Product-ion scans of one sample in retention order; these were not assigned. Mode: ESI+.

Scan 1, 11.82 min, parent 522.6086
mass/charge,Rel. Int.
177.0102,173
248.2364,145
249.1404,145
253.0763,170
254.2853,130
259.1086,123
262.2588,151
268.2967,123
270.2740,145
271.3182,123
330.8435,142
346.2485,126
385.1513,130
389.8587,123
418.2404,145
480.3134,154
480.5135,999
481.5098,130
504.4707,191
518.8342,139
520.2995,136
520.5839,225

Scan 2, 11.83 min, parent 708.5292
mass/charge,Rel. Int.
226.9440,101
294.3271,69
362.9172,73
383.1382,91
391.8042,75
439.2033,248
440.2095,147
484.2996,85
495.2675,999
495.5815,75
496.2684,369
497.2692,143
551.3262,415
552.3342,281
553.3307,96
607.3971,213
662.4107,81
663.4514,698
664.4592,273
665.5170,148
705.5042,71
706.7968,75

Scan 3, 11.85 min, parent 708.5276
mass/charge,Rel. Int.
307.1104,35
366.1550,30
374.8704,32
383.1407,57
384.1445,34
439.2009,321
440.2097,141
441.2034,53
495.2646,999
496.2702,339
497.2726,48
532.4856,34
551.3280,564
552.3331,260
553.3441,50
607.3947,161
608.3962,76
609.3920,41
663.4526,823
664.4571,400
665.4543,88
666.4531,72

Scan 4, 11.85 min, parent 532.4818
mass/charge,Rel. Int.
147.0829,311
158.9662,444
188.8803,392
226.9497,999
227.9552,274
257.9982,259
267.2742,259
268.9688,274
284.3273,311
294.9319,281
313.1317,296
320.1473,281
352.8012,266
362.9250,399
409.1746,266
430.6852,296
451.7876,289
487.3311,266
496.3131,266
529.3155,540
529.4100,555
529.8129,266

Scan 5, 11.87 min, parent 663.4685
mass/charge,Rel. Int.
158.9640,427
226.9490,481
252.8677,268
320.8619,196
362.9241,498
383.1429,298
430.9144,423
439.1993,573
440.2075,284
495.2675,573
496.2625,532
524.8346,281
551.3392,363
552.3321,298
607.3931,999
608.3910,257
609.4110,217
627.4089,227
660.5704,224
661.3485,271
661.3807,244
661.4672,444

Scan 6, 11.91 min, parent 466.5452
mass/charge,Rel. Int.
158.9649,406
214.2505,500
226.9521,406
239.1461,416
242.2851,427
265.9567,572
300.9644,510
314.3479,447
408.8590,416
435.2073,520
463.2512,552
463.2921,541
463.7771,396
464.3005,999
464.5113,354
464.7731,603

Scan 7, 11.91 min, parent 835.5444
mass/charge,Rel. Int.
126.0272,57
158.9633,61
171.0609,51
171.0895,42
173.0784,999
174.0802,98
176.1255,79
177.1374,46
179.1083,43
193.1300,56
208.1793,56
226.9495,352
296.2630,39
301.0991,64
362.9256,107
369.8431,43
430.9159,82
566.8887,60
612.9163,45
630.4789,39
702.3984,42
702.8641,89

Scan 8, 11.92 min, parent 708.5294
mass/charge,Rel. Int.
383.1375,24
439.2019,247
440.2035,63
495.2647,999
496.2678,298
497.2724,49
551.3271,521
552.3306,185
553.3318,51
607.3881,133
608.3879,50
663.4526,718
664.4551,307
665.4556,79

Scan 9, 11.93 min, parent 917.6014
mass/charge,Rel. Int.
158.9633,159
257.0989,999
258.1028,183
259.0786,269
261.1265,166
473.2444,113
476.2452,132
519.2506,155
531.2329,120
545.2612,145
577.2966,174
591.2640,162
685.4343,126
825.5200,128
826.5347,164
827.5149,122
853.5223,180
854.5353,178
885.5535,411
886.5581,451
887.5546,151
915.7033,164

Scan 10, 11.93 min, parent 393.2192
mass/charge,Rel. Int.
158.9646,565
159.9749,591
180.0842,512
218.9130,539
226.9529,999
347.1931,460
352.8341,460
390.2908,526
391.1128,578
391.1925,631
391.2652,604

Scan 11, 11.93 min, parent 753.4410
mass/charge,Rel. Int.
94.0616,46
226.9484,94
228.9612,44
251.2334,52
297.1538,52
362.9698,62
367.1490,45
381.3014,46
430.9156,53
449.9315,56
463.3557,47
495.2619,51
601.5078,47
607.3853,51
683.4167,52
685.2090,50
685.4315,999
686.4332,193
687.4357,131
689.9882,47
750.6171,50
751.4843,53

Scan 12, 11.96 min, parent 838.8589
mass/charge,Rel. Int.
135.0211,85
157.8676,87
158.9631,104
173.0775,999
174.0820,216
176.1190,93
216.9243,114
226.9513,542
228.9586,89
292.1970,91
362.9247,180
430.9252,186
566.8849,239
634.8726,174
636.8757,123
681.8785,89
685.4901,93
690.5121,114
702.8658,142
770.8402,121
771.5076,252
795.4750,87

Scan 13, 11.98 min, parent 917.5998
mass/charge,Rel. Int.
253.1746,149
257.1006,716
258.0998,405
259.0757,197
260.2440,152
362.9287,465
494.5765,197
559.2173,200
623.2964,188
825.5284,402
825.6813,170
826.5303,373
827.5350,200
853.5253,185
854.5295,224
858.5486,167
885.5491,999
886.5519,450
887.5546,444
913.6015,253
914.7467,155
915.4933,167

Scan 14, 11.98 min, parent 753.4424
mass/charge,Rel. Int.
94.0791,124
158.9614,174
220.0811,108
226.9511,85
294.9524,93
296.9897,97
366.9056,93
393.0621,85
402.2657,87
417.2318,85
420.8823,153
451.1193,85
617.5023,97
685.4312,473
686.4420,344
709.4259,114
710.3991,122
711.3781,108
712.3445,91
749.5484,195
751.4039,102
751.5272,999

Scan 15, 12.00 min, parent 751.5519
mass/charge,Rel. Int.
96.0857,343
135.1134,298
158.9676,358
200.9518,283
226.9513,350
250.1999,388
300.2014,283
413.2608,321
432.9302,328
494.5591,641
497.3017,358
616.5176,291
683.4362,664
685.4283,999
686.4290,835
686.5267,291
686.5632,291
710.3842,485
749.0262,291
749.5070,656
749.8380,343
749.8925,358

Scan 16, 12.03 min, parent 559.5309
mass/charge,Rel. Int.
123.1107,687
179.0046,609
216.9275,562
217.0741,765
237.1530,702
268.9462,624
302.2782,640
325.2065,593
326.9099,687
330.8549,640
357.1400,593
368.8873,656
420.8951,624
472.9536,593
488.2943,734
505.3195,687
524.8683,734
538.4932,702
544.5743,578
556.4634,687
557.3652,640
557.4805,999

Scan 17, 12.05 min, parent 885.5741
mass/charge,Rel. Int.
226.9558,562
242.9224,562
274.8965,562
285.1304,749
307.2399,574
314.2779,724
336.2602,612
393.8840,562
408.1558,624
466.5362,812
500.9493,549
551.5030,637
576.2659,612
582.6142,812
723.9783,587
817.8210,562
825.5347,874
826.5392,999
881.7241,562
882.6388,612
882.7236,612
882.8334,587

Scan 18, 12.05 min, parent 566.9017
mass/charge,Rel. Int.
158.9651,271
193.9388,129
226.9513,999
252.8743,105
254.2809,96
255.2758,109
265.2643,188
292.9669,98
295.9450,87
298.3053,98
362.9244,558
363.9287,111
430.9154,323
439.0655,94
461.4294,111
512.4990,120
512.5801,109
522.5654,98
526.2877,140
533.3747,90
564.6086,96
564.8379,103

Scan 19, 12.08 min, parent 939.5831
mass/charge,Rel. Int.
158.9625,356
202.0450,333
213.9297,356
226.9458,999
235.1551,341
308.3001,387
362.9185,720
385.2774,356
437.1807,341
494.6728,333
542.2280,395
567.3217,356
572.5005,356
608.5865,348
634.8828,550
672.6113,333
711.1270,364
770.8337,333
801.5304,379
935.5748,519
937.5996,441
937.6440,410

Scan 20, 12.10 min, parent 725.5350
mass/charge,Rel. Int.
226.9489,140
256.9593,96
280.2700,98
294.9393,118
312.2577,89
325.2250,149
353.2627,142
362.9234,175
385.2477,96
395.2299,171
469.2621,92
477.8679,89
539.3500,87
643.6166,89
657.3940,135
657.5930,87
685.4254,999
686.4418,408
721.4712,157
722.4839,129
723.4946,155
723.6292,118

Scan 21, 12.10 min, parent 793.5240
mass/charge,Rel. Int.
189.0082,36
200.9513,53
221.0764,39
226.9592,88
241.9387,49
280.0635,52
307.2173,38
325.0577,41
463.2670,38
484.3657,44
495.5755,70
513.2624,38
615.3208,44
660.7908,37
699.1765,44
725.3619,40
725.5140,999
726.2520,36
726.5150,303
727.5120,131
728.5234,167
747.4800,61

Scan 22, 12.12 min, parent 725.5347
mass/charge,Rel. Int.
181.8137,119
191.0361,131
226.9502,176
325.2302,121
353.2554,169
362.9227,142
378.2220,121
385.2798,119
423.2707,147
493.3593,121
657.3713,133
680.6465,123
685.4328,999
686.4425,406
687.4446,202
695.2472,145
700.7947,119
721.4652,119
721.6047,273
723.4161,131
723.4989,240
723.5662,159

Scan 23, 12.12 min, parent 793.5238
mass/charge,Rel. Int.
106.9486,26
128.1495,31
158.9671,71
226.9553,49
227.9505,28
317.9002,40
326.2351,27
334.8882,29
413.2607,37
423.2778,39
478.2781,27
617.1898,31
632.9982,31
663.4041,29
725.5151,999
726.5176,502
727.5150,107
757.0070,35
772.4929,27
790.6650,31
791.3479,32
793.5175,59

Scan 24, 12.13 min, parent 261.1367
mass/charge,Rel. Int.
180.9881,754
188.9840,979
217.1087,816
219.1428,795
258.1513,775
258.9385,999
259.0720,897
259.2811,795

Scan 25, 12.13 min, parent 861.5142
mass/charge,Rel. Int.
132.9865,78
158.9630,73
226.9510,136
311.1725,78
365.1383,78
447.3180,70
448.1434,73
465.5241,66
475.3923,81
495.2133,75
599.4158,66
713.5976,73
725.4332,76
725.5173,999
726.5228,516
727.5270,121
728.5111,76
729.5398,68
749.5491,68
764.3883,75
858.8273,88
859.5306,390

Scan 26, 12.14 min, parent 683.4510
mass/charge,Rel. Int.
107.9657,433
127.0367,474
137.1336,515
149.0395,525
211.2051,474
226.9545,464
285.2399,999
298.2837,484
313.1206,453
313.2706,453
330.2353,433
429.2997,422
434.9783,433
487.2996,464
494.5638,443
518.3940,453
567.7156,422
597.5461,618
614.3845,464
617.5104,412
618.5354,464
681.5372,464

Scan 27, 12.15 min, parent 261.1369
mass/charge,Rel. Int.
126.1321,795
148.1904,740
164.1250,647
188.9841,795
259.0791,999
259.0889,832
259.1148,722
259.2238,907
259.2623,684

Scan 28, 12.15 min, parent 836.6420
mass/charge,Rel. Int.
173.0892,149
226.9511,999
249.1874,140
336.9421,129
362.9225,281
412.9495,171
419.2788,135
430.9138,303
566.8884,435
585.4630,194
640.4119,126
664.4558,149
664.6149,121
666.4787,132
702.8605,345
727.4976,121
770.8499,160
771.4853,297
790.5815,123
819.5784,143
833.6092,123
833.6893,126

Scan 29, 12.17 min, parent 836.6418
mass/charge,Rel. Int.
161.1605,174
173.0766,191
226.9507,999
231.1442,155
305.2367,139
362.9294,237
430.9160,188
494.5635,136
498.8972,291
500.3070,131
500.3651,147
505.3458,142
535.4165,131
566.8892,778
567.9040,155
634.8793,395
640.3865,136
656.5436,231
702.8694,449
770.8529,286
833.5833,142
834.5705,180

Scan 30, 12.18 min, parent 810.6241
mass/charge,Rel. Int.
142.9344,139
146.1182,256
147.1216,284
179.1456,145
226.9510,189
262.2522,234
263.1385,128
263.2368,220
280.2641,209
418.4076,131
488.2542,136
510.3062,131
537.8970,128
616.5695,134
634.5768,367
635.5944,153
645.4380,128
652.5870,999
653.5912,448
654.5867,159
714.7901,134
730.6595,159

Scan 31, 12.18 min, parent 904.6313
mass/charge,Rel. Int.
165.0137,62
226.9502,175
430.9053,73
452.5154,47
455.3225,56
466.5242,65
498.8966,68
566.8932,57
634.8849,77
634.9686,49
836.6204,999
836.7219,70
837.6227,571
837.7637,47
838.6224,159
859.5983,63
872.6251,47
900.7661,48
901.5809,63
901.7949,51
902.6125,65
904.6340,85

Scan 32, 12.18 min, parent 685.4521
mass/charge,Rel. Int.
202.0681,198
216.9185,153
261.2274,150
262.0999,150
278.2888,172
282.0765,209
284.2736,165
285.2677,161
330.1815,146
344.2444,146
355.2502,165
427.3213,209
429.1046,172
482.3658,157
487.2388,146
516.0411,153
546.4852,157
547.4858,404
584.5459,176
617.5023,262
682.4714,153
683.4364,999

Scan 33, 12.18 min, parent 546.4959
mass/charge,Rel. Int.
194.1020,563
226.2593,549
226.9486,760
263.1223,605
281.0213,647
361.2321,563
442.2901,675
449.4048,563
477.2521,675
481.2562,802
482.2680,633
498.9148,563
511.3228,633
530.5020,788
532.5283,591
543.3344,732
543.3859,563
543.5524,718
544.2812,577
544.3116,577
544.3926,563
544.5452,999

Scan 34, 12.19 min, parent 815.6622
mass/charge,Rel. Int.
240.2276,70
250.2459,72
262.2473,143
263.2516,205
280.2633,190
298.2745,189
616.5759,73
634.5775,179
635.5824,155
651.6164,81
652.5851,999
653.5919,624
654.5930,128
750.6028,135
751.5270,327
752.5338,152
753.5353,75
811.6031,150
812.6146,93
813.5843,86
813.6195,111
815.6702,97

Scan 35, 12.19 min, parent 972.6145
mass/charge,Rel. Int.
226.9557,165
307.1487,63
362.9185,71
363.9479,71
420.8638,54
430.9190,84
436.1794,61
449.2697,67
494.5677,61
525.2181,112
669.2604,80
702.8653,109
729.2970,63
774.5880,128
836.6177,999
837.6259,460
838.6260,148
838.8559,79
839.6204,68
926.5867,68
969.6675,66
970.6361,66

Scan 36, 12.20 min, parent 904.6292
mass/charge,Rel. Int.
111.1154,34
132.0885,32
150.9018,41
158.9620,34
226.9510,227
294.9387,60
391.2727,35
430.9102,41
470.2387,36
537.9200,34
657.5485,32
679.5576,32
702.8658,34
836.6198,999
836.7795,43
837.6274,446
838.6270,187
839.5272,41
839.6240,38
858.6116,84
901.5914,42
902.5831,59

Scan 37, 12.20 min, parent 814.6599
mass/charge,Rel. Int.
172.0097,83
237.2171,82
245.2270,76
262.2578,235
263.2385,191
264.2437,84
280.2625,324
298.2725,148
310.3193,90
598.5594,122
616.5615,104
634.5775,408
635.5820,90
651.0474,79
652.5854,999
653.5880,536
654.5925,296
750.6000,83
751.5283,407
810.5988,415
811.6136,506
812.6252,238

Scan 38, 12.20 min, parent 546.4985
mass/charge,Rel. Int.
191.1216,641
215.1253,481
235.1403,469
260.2472,493
268.2772,481
289.1296,543
308.0702,493
419.3484,543
442.7255,752
476.2613,493
481.2600,691
503.2451,481
513.8326,616
530.4956,469
543.3834,567
544.3183,456
544.3997,530
544.5142,999
544.5467,789

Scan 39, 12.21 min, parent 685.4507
mass/charge,Rel. Int.
104.9534,147
185.1407,127
243.1236,137
256.1983,95
262.1160,122
347.1269,97
363.9342,115
370.1187,95
430.9164,100
459.2124,125
485.9261,120
546.4833,247
547.4739,112
617.3984,152
622.4976,100
623.4712,120
627.5978,100
639.5003,107
639.5859,105
683.3242,127
683.4323,999
683.5950,107

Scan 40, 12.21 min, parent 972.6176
mass/charge,Rel. Int.
158.9638,69
207.0294,60
226.9543,94
285.1501,58
315.0893,64
362.9206,100
441.3069,66
466.5387,55
559.5096,63
702.8632,121
729.2937,75
768.9137,60
836.6168,999
837.6245,406
838.6281,163
838.8553,61
839.6198,83
926.5890,64
927.5950,64
968.7104,70
968.9518,58
969.7231,66

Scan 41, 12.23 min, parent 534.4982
mass/charge,Rel. Int.
147.0583,516
226.9487,473
227.9532,462
262.2513,806
265.9647,666
318.8087,569
345.2336,462
355.2828,451
369.4019,451
371.0984,537
375.2584,537
391.1062,494
439.2009,441
471.7880,763
488.4726,505
518.4933,988
520.4825,473
526.0339,527
531.3380,527
532.3154,558
532.5349,655
532.8436,999

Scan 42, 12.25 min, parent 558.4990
mass/charge,Rel. Int.
121.1022,255
133.0849,281
158.9692,364
226.9537,302
228.2345,385
290.3006,265
338.3454,244
351.9765,260
377.1960,281
494.4902,338
512.5010,999
513.4970,375
520.4929,359
521.5210,250
522.7885,255
538.5162,453
555.3414,343
555.5923,302
555.8700,265
556.3397,333
556.4091,296
556.5264,838

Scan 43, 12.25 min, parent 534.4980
mass/charge,Rel. Int.
94.0614,158
122.0898,131
129.9863,133
147.1161,112
197.9802,123
235.9274,123
250.2525,114
262.2501,661
263.2522,161
264.2686,123
265.9580,177
283.1628,117
284.2990,278
329.2009,139
337.8075,117
362.9333,133
467.2527,131
488.4721,188
501.5005,133
518.4895,999
519.4905,384
531.3845,155

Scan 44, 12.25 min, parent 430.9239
mass/charge,Rel. Int.
153.1244,78
158.9643,147
217.8097,84
226.7496,67
226.9491,999
228.9623,55
231.0918,75
252.8792,69
309.0024,76
317.0873,73
347.1627,75
354.2816,75
361.1399,100
362.9241,58
404.1745,65
415.2487,76
428.0605,71
428.2963,64
429.1740,217
429.2392,104
429.3145,173
429.3842,62

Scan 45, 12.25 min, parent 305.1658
mass/charge,Rel. Int.
162.9867,580
171.8602,564
172.9840,644
190.8541,676
195.0952,725
219.0598,612
237.1764,709
274.7134,999
303.1366,612
303.2267,515

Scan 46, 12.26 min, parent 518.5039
mass/charge,Rel. Int.
62.0550,684
155.0663,947
175.9493,649
226.9489,701
262.2524,684
263.2476,736
270.9789,631
280.2602,999
330.8460,613
351.1866,649
358.3088,684
463.2798,719
469.9348,719
473.2845,666
476.2811,754
485.2927,649
515.3612,561
515.3972,701
516.5126,999

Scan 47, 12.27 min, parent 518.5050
mass/charge,Rel. Int.
158.9662,823
165.1617,428
226.9504,369
233.2303,336
234.2314,336
243.9466,395
262.2498,999
270.2723,336
270.3083,470
280.2644,369
283.9142,344
294.9417,378
377.2317,437
380.1209,327
431.2753,344
482.7892,344
485.3026,327
485.7762,386
489.4680,344
515.3336,487
515.3446,504
516.3885,344

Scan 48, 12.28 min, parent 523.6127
mass/charge,Rel. Int.
184.8888,323
226.9450,383
235.1278,353
254.2881,999
264.2643,488
270.3147,323
289.1292,285
304.0968,300
330.8432,278
355.2009,285
385.1644,285
395.7295,278
456.1418,331
458.9516,368
490.7766,353
492.5506,511
520.3444,308
520.5684,684
520.9120,353
521.2976,323
521.5809,346
521.8163,293

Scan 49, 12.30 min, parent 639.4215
mass/charge,Rel. Int.
129.0098,553
206.9696,595
226.9495,978
271.1442,659
291.1506,574
325.2856,510
362.9281,956
371.1605,733
439.1655,659
468.4631,510
469.9073,521
495.4674,553
569.3194,903
572.5062,701
573.5052,616
597.5140,532
605.8621,584
606.3864,532
636.7011,999
637.3550,776
637.4226,584
637.5056,510

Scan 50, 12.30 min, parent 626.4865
mass/charge,Rel. Int.
164.9500,74
223.2015,80
226.9479,69
264.2733,69
271.1442,69
310.3160,65
311.2921,116
312.3297,105
337.1294,83
340.3543,98
371.2306,69
421.8951,80
457.2662,77
513.5718,68
558.4868,999
559.4915,456
560.4910,168
623.3745,297
623.4226,71
623.6809,68
624.3746,77
624.6329,200

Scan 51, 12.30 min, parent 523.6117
mass/charge,Rel. Int.
158.9626,601
226.9518,379
231.0084,407
254.2778,398
264.2701,416
268.3038,740
270.3108,629
282.3177,352
325.2210,379
336.9284,463
344.9358,407
368.1081,398
385.1678,370
385.2185,407
388.8521,721
412.1138,472
459.2899,342
465.3624,379
480.5282,370
506.4861,481
520.5837,786
521.5909,999

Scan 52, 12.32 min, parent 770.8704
mass/charge,Rel. Int.
158.9643,133
226.9516,999
235.1303,84
291.1749,95
294.9391,103
295.0320,98
327.2238,83
362.9299,356
430.9175,504
447.8971,83
463.0219,105
469.9481,81
498.9024,500
499.9005,160
558.4730,88
566.8926,844
634.8785,427
635.8685,170
702.8655,218
742.7625,89
768.4655,86
769.1791,93

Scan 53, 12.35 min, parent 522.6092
mass/charge,Rel. Int.
129.9904,228
175.0616,197
264.2732,311
265.2804,240
267.2647,185
311.2506,197
316.9011,197
318.9181,193
320.0302,185
327.1619,228
362.9330,204
375.3217,185
404.9251,197
431.9752,189
452.7869,220
455.3282,303
456.8397,244
506.4901,999
507.5047,212
519.3237,181
520.2867,201
520.5806,735

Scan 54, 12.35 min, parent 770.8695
mass/charge,Rel. Int.
129.9836,93
158.9652,156
159.9754,133
226.9502,999
263.2550,85
279.2029,96
324.3205,110
362.9213,181
430.9157,162
431.9108,93
498.9010,228
499.9085,108
565.3059,91
566.8840,280
572.5263,85
634.8699,388
635.8690,110
637.3387,104
721.8533,98
766.8740,85
767.5204,98
768.5890,85

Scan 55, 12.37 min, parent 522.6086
mass/charge,Rel. Int.
175.8047,174
184.8877,229
216.9212,174
226.9574,202
250.2570,318
264.2673,263
272.9950,188
321.0557,174
386.8941,185
399.1737,188
438.2806,174
441.2789,185
452.8707,226
485.2959,284
488.4711,287
503.3723,209
506.4900,999
519.3178,229
519.5777,181
519.8193,407
520.5845,589
520.8115,185

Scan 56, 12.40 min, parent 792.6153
mass/charge,Rel. Int.
200.9520,129
226.9496,419
258.1131,129
259.0765,127
362.9268,178
420.8842,171
430.9202,215
466.5447,135
469.2776,150
470.2946,124
497.2931,173
592.8047,230
618.6795,127
725.5175,999
726.5209,727
727.4611,135
727.5242,140
728.4658,127
756.5071,127
757.0170,215
789.6641,145
790.7832,137

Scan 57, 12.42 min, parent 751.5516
mass/charge,Rel. Int.
211.2007,144
226.9501,161
243.0855,115
265.2512,146
339.2832,159
340.2926,123
430.9165,123
466.5456,135
469.2747,561
494.5656,256
495.2947,859
496.2904,225
497.3079,394
523.3251,999
524.3247,344
586.9550,113
614.5098,121
743.0483,123
747.5787,131
747.8526,181
748.4943,123
749.4941,265

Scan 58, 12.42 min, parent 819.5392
mass/charge,Rel. Int.
177.0131,54
226.9508,212
265.9664,75
275.2726,41
301.2079,49
363.9423,41
429.2906,46
466.5385,63
469.2744,58
470.2763,74
491.1616,46
496.2978,41
523.3243,167
524.3273,78
750.5793,72
751.5300,999
752.5331,540
753.5347,96
802.6154,45
815.5059,49
816.4984,115
817.5422,66

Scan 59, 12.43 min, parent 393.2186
mass/charge,Rel. Int.
131.0842,685
158.9650,979
158.9926,940
226.9520,744
227.9482,744
235.1376,803
261.0991,783
307.1176,999
325.1957,685
349.2665,744
391.1925,842
391.2822,607

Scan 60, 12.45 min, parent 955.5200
mass/charge,Rel. Int.
158.9671,102
200.9524,102
226.9534,149
267.0664,104
281.0551,112
376.2054,97
422.1661,125
448.3513,108
509.2739,264
727.3881,108
751.5316,999
752.5374,422
753.5372,205
773.5186,143
775.5303,95
819.5236,123
867.6422,99
909.4969,329
910.5003,99
911.5086,119
935.6517,106
952.7570,97

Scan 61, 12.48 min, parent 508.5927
mass/charge,Rel. Int.
158.9644,772
184.9913,696
211.8590,999
226.9537,500
282.0323,530
297.0746,605
371.1608,394
437.1763,560
437.2396,636
439.1500,545
441.2974,560
442.0294,560
463.0790,530
463.3789,590
473.3024,605
492.5456,575
500.3681,545
505.3259,726
505.8301,666
506.5543,439

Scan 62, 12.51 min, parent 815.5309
mass/charge,Rel. Int.
158.9665,156
197.8291,115
226.9494,318
255.2300,105
270.9830,89
281.0537,117
355.3278,93
362.9154,89
458.3669,91
467.5394,89
474.9489,105
484.9598,107
523.3320,174
548.9045,89
556.4140,91
702.8550,144
750.8452,105
751.5306,999
752.5251,180
753.5309,103
772.7792,89
811.5226,105

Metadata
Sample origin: Cyanobacteria
Mass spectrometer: maXis
Preparation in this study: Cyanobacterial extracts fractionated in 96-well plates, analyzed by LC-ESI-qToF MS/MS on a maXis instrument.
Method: LC-ESI-qToF MS/MS, maXis
Dataset: Cyanobacteria
Repository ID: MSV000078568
